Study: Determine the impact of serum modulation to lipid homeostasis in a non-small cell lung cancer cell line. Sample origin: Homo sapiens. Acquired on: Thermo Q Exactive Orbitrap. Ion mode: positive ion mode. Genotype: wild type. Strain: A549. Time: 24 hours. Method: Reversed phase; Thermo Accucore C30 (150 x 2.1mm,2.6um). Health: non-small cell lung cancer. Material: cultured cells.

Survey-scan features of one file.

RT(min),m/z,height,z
20.02,751.631,1.4e6,1
20.03,813.685,9.0e7,1
20.03,817.697,1.3e7,1
20.03,821.710,4.8e6,1
20.05,835.666,7.8e6,1
20.06,823.742,3.3e6,1
20.06,825.723,2.0e6,1
20.06,824.720,1.4e6,-
20.07,776.644,1.2e6,-
20.08,681.619,3.8e6,1
20.08,686.574,1.2e6,1
20.11,548.504,2.7e6,1
20.15,845.673,1.4e6,1
20.16,980.279,1.8e7,1
20.16,842.663,1.5e6,1
20.18,787.670,2.2e7,1
20.18,816.649,2.8e6,1
20.18,791.682,2.3e6,1
20.18,819.658,1.9e6,1
20.18,809.652,1.7e6,1
20.23,821.665,1.4e6,-
20.29,631.604,1.2e7,1
20.29,636.559,5.4e6,1
20.29,596.567,2.0e6,1
20.29,344.321,1.2e6,1
20.29,332.321,1.1e6,1
20.34,816.702,4.7e6,-
20.45,593.599,7.5e6,1
20.46,1054.300,1.3e7,1
20.46,827.701,1.2e6,-
20.55,508.546,1.8e6,1
20.59,831.696,2.1e6,1
20.62,801.686,4.7e6,1
20.63,828.694,3.2e6,1
20.63,834.713,2.4e6,1
20.65,617.582,1.4e6,1
20.66,643.598,2.5e6,1
20.66,614.572,1.7e6,1
20.68,655.673,1.2e7,1
20.68,637.663,4.6e6,1
20.68,677.655,4.0e6,1
20.71,648.629,2.3e6,1
20.72,1128.318,1.1e7,1
20.86,841.716,2.3e6,1
20.93,815.701,3.3e7,1
20.93,819.713,5.6e6,1
20.93,825.733,2.1e6,1
20.95,837.681,2.6e6,1
20.97,1202.335,1.0e7,1
20.97,823.726,2.4e6,-
21.18,1276.355,8.3e6,1
21.20,536.577,1.5e6,1
21.30,565.605,2.3e6,1
21.30,642.603,1.4e6,1
21.39,1351.374,8.6e6,1
21.39,1350.374,6.2e6,-
21.45,650.645,2.3e6,1
21.45,654.658,1.3e6,1
21.56,699.596,2.8e7,1
21.56,721.577,5.3e6,1
21.84,584.561,1.5e6,1
21.98,882.734,1.9e6,1
22.16,736.647,1.2e6,1
22.17,731.692,9.1e6,1
22.18,757.707,1.8e7,1
22.18,762.662,2.5e6,1
22.49,997.796,4.5e6,1
22.49,994.785,1.1e6,1
22.51,971.781,2.6e6,1
22.72,999.811,3.9e6,1
22.72,947.780,1.1e6,1
22.73,970.785,1.1e6,1
22.74,973.796,4.2e6,1
22.77,785.738,2.4e7,1
22.77,790.693,2.8e6,1
22.79,920.770,2.2e6,1
22.80,923.780,8.5e6,1
22.81,897.765,7.4e6,1
22.81,903.784,2.7e6,1
22.81,901.777,2.3e6,1
22.81,894.754,2.3e6,1
22.81,907.797,1.3e6,1
22.82,880.718,4.8e6,1
22.82,871.749,1.4e6,1
22.83,877.769,1.2e6,1
22.86,1025.826,1.2e6,1
22.89,949.796,3.4e6,1
22.99,975.811,2.2e6,1
23.05,899.780,3.7e6,1
23.05,873.764,1.4e6,1
23.05,896.770,1.3e6,-
23.10,937.795,1.3e6,1
23.13,911.780,1.3e6,1
23.15,1001.827,3.0e6,1
23.15,823.749,2.1e6,1
23.18,849.764,2.0e6,1
23.18,768.707,1.2e6,1
23.19,925.796,3.5e6,1
23.41,951.810,2.4e7,1
23.41,948.800,7.6e6,1
23.41,956.765,1.7e6,1
23.41,1003.841,1.3e6,1
23.44,977.825,2.0e6,1
23.44,955.823,1.7e6,1
23.44,925.795,2.9e7,1
23.44,922.785,1.1e7,1
23.44,931.815,9.5e6,1
23.44,930.750,1.9e6,1
23.45,929.809,7.9e6,1
23.45,935.828,5.5e6,1
23.48,896.769,1.3e6,1
23.49,813.769,2.6e7,1
23.49,899.780,6.0e6,1
23.49,905.800,4.0e6,1
23.49,903.795,3.2e6,1
23.49,909.813,3.1e6,1
23.49,913.827,1.6e6,1
23.50,818.724,2.5e6,1
23.50,875.780,1.6e6,1
23.68,953.826,1.0e7,1
23.70,927.811,1.5e7,1
23.70,924.801,5.1e6,-
23.70,898.785,2.0e6,-
23.71,931.824,3.9e6,1
23.71,935.837,3.7e6,1
23.71,932.766,1.2e6,1
23.71,939.850,1.2e6,1
23.75,901.795,5.2e6,1
23.75,907.815,2.1e6,1
23.75,905.815,1.7e6,1
23.76,877.795,1.0e7,1
23.76,911.828,1.6e6,1
23.77,874.785,3.1e6,1
23.79,857.799,5.5e6,1
23.79,939.811,1.3e6,1
23.79,865.826,1.2e6,1
23.80,861.813,3.5e6,1
23.80,856.735,1.1e6,1
23.81,851.779,1.4e7,1
23.81,848.770,5.5e6,1
23.81,855.792,4.8e6,1
23.82,825.764,6.1e6,1
23.82,831.784,4.5e6,1
23.82,829.777,3.6e6,1
23.82,979.841,3.5e6,1
23.82,835.797,3.4e6,1
23.82,822.754,2.7e6,1
23.82,841.817,1.6e6,1
23.82,976.831,1.3e6,-
23.82,838.807,1.3e6,-
23.85,837.804,2.8e6,-
23.85,839.810,2.0e6,1
23.85,828.774,1.9e6,-
23.86,950.816,2.8e6,1
23.86,959.845,2.0e6,1
23.86,963.859,1.5e6,1
23.87,955.833,6.4e6,1
23.87,903.810,4.6e6,1
23.87,796.738,2.7e6,1
23.87,900.801,1.6e6,-
23.90,880.804,1.6e6,-
23.90,887.828,1.1e6,1
23.91,883.814,1.9e6,1
23.91,881.808,1.6e6,1
24.06,893.832,1.4e7,1
24.06,898.788,1.2e6,1
24.11,891.811,1.9e6,1
24.14,865.795,3.5e6,1
24.14,846.756,2.5e6,1
24.14,862.785,1.2e6,1
24.15,841.801,2.8e7,1
24.15,952.827,1.9e6,-
24.17,959.847,2.0e6,1
24.18,953.827,1.2e7,1
24.18,919.848,8.0e6,1
24.18,950.817,2.8e6,1
24.18,963.859,1.5e6,1
24.18,839.780,1.4e6,1
24.19,926.816,2.1e6,-
24.20,929.825,7.8e6,1
24.21,924.802,1.4e6,1
24.21,927.813,5.9e6,1
24.21,933.835,3.2e6,1
24.21,937.848,2.6e6,1
24.22,907.825,1.1e6,1
24.23,909.831,1.3e6,1
24.25,867.817,2.1e7,1
24.26,872.772,1.8e6,1
24.44,910.781,1.6e6,1
24.45,902.816,7.5e6,1
24.45,926.816,2.0e6,1
24.45,952.832,1.6e6,-
24.46,905.826,2.0e7,1
24.46,955.842,5.9e6,1
24.46,911.845,1.7e6,1
24.49,910.842,1.1e6,-
24.49,568.296,7.4e7,1
24.49,879.811,3.9e7,1
24.49,876.801,1.6e7,1
24.49,885.830,1.4e7,1
24.49,883.824,1.2e7,1
24.49,889.843,9.1e6,1
24.49,929.826,4.5e6,1
24.49,893.856,2.5e6,1
24.49,884.766,2.4e6,1
24.49,935.846,1.6e6,1
24.49,939.859,1.2e6,1
24.52,895.863,1.4e6,-
24.53,320.170,1.2e7,-
24.53,392.191,5.2e6,-
24.53,580.528,1.2e6,1
24.54,867.842,5.8e6,1
24.54,871.855,3.2e6,1
24.54,931.837,3.0e6,1
24.55,853.795,2.0e7,1
24.55,859.815,1.4e7,1
24.55,863.829,1.1e7,1
24.55,857.809,1.0e7,1
24.55,850.786,8.4e6,1
24.56,858.751,1.2e6,1
24.59,983.864,1.9e6,1
24.60,982.860,1.4e6,-
24.61,833.800,2.4e6,1
24.62,824.770,4.9e6,1
24.62,827.780,2.5e6,1
24.62,837.813,2.5e6,1
24.62,841.827,1.9e6,1
24.62,831.793,1.6e6,1
24.62,845.840,1.3e6,1
24.63,640.317,4.9e6,-
24.63,514.286,2.4e6,-
24.68,688.602,5.2e6,1
24.68,369.351,1.7e6,1
24.86,947.880,2.7e6,1
24.89,893.828,2.4e6,1
24.94,714.618,5.1e7,1
24.94,369.351,1.2e7,1
24.94,719.573,6.0e6,1
24.94,867.811,1.7e6,1
24.95,735.547,1.2e6,1
24.96,957.858,2.2e6,1
25.16,933.859,3.7e6,1
25.17,930.848,1.2e6,-
25.22,664.602,1.9e6,1
25.26,917.875,3.1e6,1
25.26,912.798,1.4e6,1
25.27,913.862,3.6e6,1
25.28,907.843,1.7e7,1
25.28,904.833,5.2e6,1
25.34,690.618,2.4e7,1
25.34,881.827,1.5e7,1
25.34,889.854,8.7e6,1
25.34,887.847,7.9e6,1
25.34,885.840,6.3e6,1
25.34,878.817,4.6e6,1
25.34,893.867,4.6e6,1
25.34,695.572,2.1e6,1
25.35,369.351,8.5e6,1
25.35,897.880,2.2e6,1
25.39,855.812,2.5e6,1
25.40,865.845,2.0e6,1
25.40,861.831,1.9e6,1
25.40,869.858,1.3e6,1
25.41,852.802,2.2e6,1
25.41,859.825,1.3e6,1
25.42,721.589,1.6e6,1
25.43,716.634,1.7e7,1
25.57,742.650,7.6e6,1
25.80,647.646,2.3e6,1
25.85,640.603,6.7e6,1
25.85,1263.171,1.4e6,1
25.91,369.351,7.5e6,1
25.94,666.618,1.3e7,1
25.94,671.573,1.3e6,1
25.96,376.395,1.7e6,1
25.97,699.677,6.1e6,1
26.01,692.634,4.6e6,1
26.05,935.874,1.6e6,1
26.05,725.693,3.3e6,1
26.10,718.649,7.1e6,1
26.14,913.872,1.1e6,1
26.16,909.859,3.0e6,1
26.16,917.885,1.4e6,1
26.25,880.833,1.2e6,1
26.33,654.618,2.4e6,1
26.36,744.665,2.0e6,1
26.43,770.681,3.0e6,1
26.76,675.677,3.3e6,1
26.76,376.395,1.8e6,1
26.79,1326.277,1.5e6,1
26.82,1319.234,1.1e7,1
26.83,1324.188,1.3e6,1
26.84,668.634,3.2e7,1
26.84,369.351,1.8e7,1
26.84,641.320,1.3e6,-
26.85,673.588,2.7e6,1
26.87,694.649,1.6e6,1
26.94,720.665,1.2e6,1
27.07,642.618,5.8e6,1
27.07,1267.203,2.8e6,1
27.12,772.696,1.1e6,1
27.81,696.665,1.9e6,1
27.81,369.351,1.3e6,-
28.11,369.351,1.6e6,1
28.12,670.649,1.4e6,1
28.67,570.301,4.4e6,-
29.44,338.341,2.9e6,-
31.05,321.173,1.8e6,1
34.33,239.106,1.0e7,1
34.33,261.088,2.5e6,1
34.37,283.070,2.3e6,-
34.46,255.101,1.5e6,-
34.54,325.125,4.2e6,1
34.54,397.146,1.5e6,-
34.84,573.251,6.1e6,1
34.84,589.225,1.8e6,1
35.50,220.039,2.0e6,-
